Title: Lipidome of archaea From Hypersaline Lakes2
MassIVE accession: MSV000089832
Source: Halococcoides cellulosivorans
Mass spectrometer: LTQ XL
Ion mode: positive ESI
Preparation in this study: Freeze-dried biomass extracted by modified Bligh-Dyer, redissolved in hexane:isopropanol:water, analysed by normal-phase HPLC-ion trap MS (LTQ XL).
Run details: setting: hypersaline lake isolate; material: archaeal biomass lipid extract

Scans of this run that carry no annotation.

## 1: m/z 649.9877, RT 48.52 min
133.0596 44
177.2076 99
207.7635 68
221.2278 225
251.8370 159
265.1568 64
273.7329 134
295.6830 124
353.1487 42
354.8680 99
398.8668 122
427.8757 50
502.8962 49
516.5854 153
525.0486 999
525.9551 70
564.2191 62
605.9256 170
606.6644 106
608.4285 41
628.2163 123
635.5029 57

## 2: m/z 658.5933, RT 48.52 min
177.1375 43
221.2777 62
229.7784 62
251.7708 69
273.7913 66
295.7720 75
377.0086 59
383.3574 40
398.7293 43
421.1497 50
516.2040 53
524.9493 278
525.5620 173
606.2493 87
628.2927 110
642.0840 49
650.2433 999

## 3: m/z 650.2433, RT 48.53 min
229.7549 144
243.2636 46
251.8732 184
265.2087 55
273.7629 199
295.7358 108
309.2960 73
317.7309 58
339.2764 106
353.2784 51
354.7042 136
376.8714 122
383.2383 91
398.7314 49
427.8389 46
449.7624 63
502.9503 58
516.4653 147
525.0779 999
606.3000 160
608.4258 50
628.0297 100

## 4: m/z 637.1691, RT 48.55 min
221.2804 402
251.7160 255
265.1597 61
273.7486 171
295.8024 227
309.1943 64
313.2557 129
320.0063 170
341.9619 369
353.0850 60
357.2307 140
363.8457 103
385.8723 305
407.8886 100
429.8214 99
480.5698 141
516.4064 206
517.1042 98
525.0847 999
533.3780 101
593.0309 277
615.0610 233

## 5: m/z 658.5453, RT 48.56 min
177.1391 79
221.2620 82
229.8204 104
265.2559 70
273.8168 117
339.3867 61
354.7397 49
376.9790 116
383.3563 89
398.9001 98
442.7595 50
516.5539 55
524.8780 342
525.4811 249
526.1105 58
597.1351 52
606.2137 155
628.1256 113
641.2878 75
649.9821 999
650.6722 527

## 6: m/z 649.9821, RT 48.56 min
177.1430 118
199.2225 75
207.7592 79
229.7500 161
243.2916 64
251.7486 164
265.0445 128
273.6967 165
283.1260 78
327.1953 60
339.3795 98
353.2473 73
354.9131 179
376.7275 96
471.7335 69
516.2136 117
524.9312 999
525.6966 180
559.3749 85
594.6894 58
606.0359 174
628.0484 126

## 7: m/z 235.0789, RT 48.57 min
133.2400 65
161.1657 190
167.2455 125
207.2876 139
217.2155 999

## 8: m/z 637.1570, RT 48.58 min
133.1616 114
177.0725 108
221.2124 141
229.8843 103
243.2185 61
265.3329 82
273.7854 188
295.8241 96
309.1915 104
319.8309 154
341.9496 355
357.3434 136
363.9609 260
385.7983 93
407.7752 78
525.0229 999
526.0430 107
571.1704 87
592.9145 219
593.6717 136
612.8941 58
615.0645 185

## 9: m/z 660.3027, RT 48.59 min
525.0884 134
650.2047 999
651.1985 201

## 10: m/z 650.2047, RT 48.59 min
133.1238 67
177.2093 108
207.7883 99
221.2628 185
251.8616 207
265.1713 96
317.7051 78
339.3961 81
353.4122 65
354.8011 184
376.9750 192
383.3284 75
398.7060 110
420.8924 107
481.1031 61
502.9253 52
506.4303 79
515.7243 78
516.6753 168
525.0825 999
606.2105 165
628.2195 230

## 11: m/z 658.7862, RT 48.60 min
177.1062 66
207.8531 41
221.1763 86
251.7374 106
265.1772 51
355.1102 68
376.8039 55
383.3954 64
398.9725 67
421.0742 71
516.7311 42
525.1122 517
526.1091 75
605.9025 70
606.7781 55
628.2524 117
641.3972 72
649.9556 999
650.6962 513

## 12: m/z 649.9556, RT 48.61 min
177.1231 79
221.1440 157
251.7339 123
265.1625 115
273.8091 211
309.1879 92
332.8891 47
353.3711 75
355.0322 217
376.8388 111
397.4123 46
398.8104 102
503.1826 81
516.3829 165
524.9984 999
526.0422 62
550.5585 70
603.3109 50
605.9197 76
606.7706 65
628.0411 153
628.7533 51
